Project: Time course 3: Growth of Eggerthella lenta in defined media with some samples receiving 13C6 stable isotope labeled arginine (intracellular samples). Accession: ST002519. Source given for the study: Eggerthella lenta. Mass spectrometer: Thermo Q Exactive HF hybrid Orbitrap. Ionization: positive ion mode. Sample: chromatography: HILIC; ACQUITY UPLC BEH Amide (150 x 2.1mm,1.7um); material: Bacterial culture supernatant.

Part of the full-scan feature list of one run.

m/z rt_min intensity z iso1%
125.107 8.62 8.2e4 - -
222.074 8.62 6.5e4 - -
267.012 8.62 6.4e4 - -
214.074 8.63 4.5e5 - -
391.029 8.63 7.9e4 - -
288.203 8.63 6.4e4 - -
214.031 8.64 3.2e5 - -
150.014 8.64 2.6e5 - -
214.150 8.64 2.0e5 - -
196.180 8.64 1.7e5 - -
198.196 8.64 7.4e4 - -
215.103 8.65 1.2e5 - -
119.086 8.65 5.8e4 - -
60.056 8.65 5.3e4 - -
133.061 8.66 1.1e5 - -
200.996 8.66 6.5e4 - -
214.070 8.67 3.7e5 - -
214.146 8.67 3.4e5 - -
214.064 8.67 1.3e5 - -
101.079 8.67 1.3e5 - -
213.207 8.67 1.0e5 - -
214.977 8.67 9.9e4 - -
107.070 8.67 8.3e4 - -
196.152 8.67 7.1e4 - -
231.103 8.67 6.7e4 - -
273.091 8.67 5.8e4 - -
196.219 8.67 5.5e4 - -
159.027 8.67 5.2e4 - -
231.146 8.67 5.1e4 - -
196.179 8.68 2.0e5 - -
214.036 8.68 1.7e5 - -
227.957 8.68 9.6e4 - -
214.129 8.68 5.3e4 - -
196.183 8.69 9.3e4 - -
218.153 8.69 5.4e4 - -
162.907 8.69 4.7e4 - -
77.039 8.70 8.0e5 1 6
192.138 8.70 1.5e5 - -
125.107 8.70 8.6e4 - -
197.168 8.70 7.5e4 - -
148.061 8.71 6.3e5 - -
159.969 8.71 9.1e4 - -
234.115 8.71 4.8e4 - -
132.108 8.71 4.8e4 - -
111.055 8.72 5.9e4 - -
212.075 8.73 1.4e5 - -
142.004 8.75 2.0e5 - -
175.444 8.75 6.0e5 - -
142.086 8.75 2.2e5 - -
271.049 8.75 1.9e5 - -
176.765 8.76 6.3e5 - -
96.044 8.76 3.1e5 - -
131.082 8.77 5.4e5 - -
98.060 8.77 5.2e5 - -
159.641 8.77 4.4e5 - -
87.800 8.77 4.1e5 - -
142.050 8.77 3.8e5 - -
74.024 8.77 3.8e5 - -
158.514 8.77 3.5e5 - -
182.123 8.77 2.6e5 - -
102.079 8.77 2.6e5 - -
87.798 8.78 4.8e5 - -
71.069 8.78 3.4e5 - -
131.106 8.78 2.7e5 - -
118.420 8.78 1.4e5 - -
104.899 8.78 1.1e5 - -
97.076 8.79 7.1e5 - -
95.060 8.79 1.3e5 - -
85.076 8.80 3.5e5 - -
170.097 8.82 8.6e4 - -
701.390 8.82 7.1e4 - -
127.087 8.82 6.8e4 - -
114.068 8.82 5.6e4 - -
197.167 8.83 6.7e4 - -
203.139 8.84 5.4e5 - -
131.129 8.84 7.4e4 - -
233.107 8.84 6.7e4 - -
111.055 8.85 2.0e5 - -
102.128 8.85 1.9e5 - -
152.071 8.85 9.0e4 - -
228.105 8.85 7.2e4 - -
102.091 8.85 5.9e4 - -
147.077 8.85 5.1e4 - -
77.039 8.86 7.4e5 - -
152.047 8.86 8.2e4 - -
362.150 8.86 7.2e4 - -
169.097 8.87 3.9e5 - -
198.177 8.87 2.1e5 - -
196.159 8.87 2.1e5 - -
216.058 8.87 1.8e5 - -
580.214 8.87 1.6e5 1 28
214.972 8.87 1.6e5 - -
213.213 8.87 1.5e5 - -
602.196 8.87 9.5e4 - -
136.076 8.87 9.3e4 - -
140.996 8.87 6.9e4 - -
198.124 8.87 4.9e4 - -
121.084 8.87 4.8e4 - -
199.088 8.88 5.6e5 - -
196.161 8.88 2.1e5 - -
199.082 8.89 9.6e4 - -
278.081 8.90 7.1e4 - -
405.118 8.90 2.5e5 - -
259.148 8.90 2.3e5 - -
215.062 8.90 1.4e5 - -
167.090 8.90 1.4e5 - -
98.071 8.90 9.9e4 - -
122.081 8.90 7.5e4 - -
89.060 8.90 7.1e4 - -
395.163 8.91 1.1e5 - -
106.086 8.91 7.9e4 - -
230.022 8.91 6.7e4 - -
407.119 8.91 5.0e4 - -
200.090 8.91 4.7e4 - -
73.076 8.92 1.2e5 - -
213.207 8.92 7.6e4 - -
197.168 8.92 7.3e4 - -
214.978 8.92 7.0e4 - -
214.109 8.93 3.3e5 - -
214.116 8.93 1.4e5 - -
214.147 8.94 3.4e5 - -
159.069 8.94 8.9e4 - -
119.086 8.94 7.4e4 - -
145.170 8.94 7.0e4 - -
220.170 8.94 6.2e4 - -
174.128 8.94 5.9e4 - -
213.976 8.94 5.5e4 - -
90.055 8.95 4.9e5 - -
128.118 8.95 1.2e5 - -
125.107 8.95 1.0e5 - -
116.107 8.95 9.1e4 - -
231.130 8.95 7.0e4 - -
170.129 8.95 6.0e4 - -
192.102 8.95 5.8e4 - -
427.100 8.96 7.9e4 - -
214.211 8.96 4.9e4 - -
299.019 8.97 2.7e5 - -
105.045 8.97 2.1e5 - -
78.042 8.97 4.8e4 - -
89.107 8.97 4.7e4 - -
196.156 8.98 8.5e4 - -
141.102 8.98 4.6e4 - -
214.070 8.99 3.5e5 - -
196.152 8.99 6.2e4 - -
170.027 9.00 6.9e4 - -
214.031 9.01 2.9e5 - -
197.103 9.01 2.2e5 - -
134.118 9.02 6.3e4 - -
90.055 9.03 4.2e5 1 5
214.145 9.03 3.2e5 - -
189.135 9.03 9.9e4 - -
168.077 9.03 9.3e4 - -
129.102 9.03 8.2e4 - -
214.129 9.03 7.6e4 - -
95.049 9.04 2.9e5 - -
196.180 9.04 2.0e5 - -
283.042 9.04 1.5e5 - -
214.141 9.04 8.0e4 - -
231.129 9.04 7.7e4 - -
371.058 9.04 5.1e4 - -
77.039 9.05 8.2e5 - -
214.034 9.05 3.3e5 1 14
220.067 9.05 2.4e5 - -
216.146 9.05 2.1e5 - -
269.172 9.05 1.9e5 - -
287.183 9.05 6.4e4 - -
196.119 9.05 6.3e4 - -
260.151 9.05 5.1e4 - -
198.177 9.07 2.0e5 - -
298.010 9.07 7.8e4 - -
119.086 9.07 6.5e4 - -
150.113 9.07 4.7e4 - -
60.045 9.08 3.8e5 - -
106.050 9.08 2.4e5 - -
213.213 9.08 1.8e5 - -
214.972 9.08 1.7e5 - -
223.166 9.08 1.7e5 - -
159.969 9.08 1.2e5 - -
125.071 9.08 9.9e4 - -
198.196 9.08 7.7e4 - -
138.995 9.08 5.0e4 - -
371.316 9.08 4.6e4 - -
70.065 9.09 5.6e5 - -
90.055 9.09 4.7e5 - -
113.964 9.09 9.5e4 - -
197.168 9.09 9.1e4 - -
274.187 9.09 7.1e4 - -
121.065 9.09 6.1e4 - -
73.084 9.09 5.8e4 - -
195.123 9.10 4.8e4 - -
95.049 9.12 2.9e5 - -
158.024 9.12 1.2e5 - -
214.140 9.12 5.4e4 - -
77.039 9.13 7.5e5 1 7
374.045 9.13 1.8e5 - -
106.050 9.13 1.8e5 - -
132.104 9.13 9.7e4 - -
118.067 9.13 7.1e4 - -
214.204 9.13 6.6e4 - -
223.988 9.13 5.9e4 - -
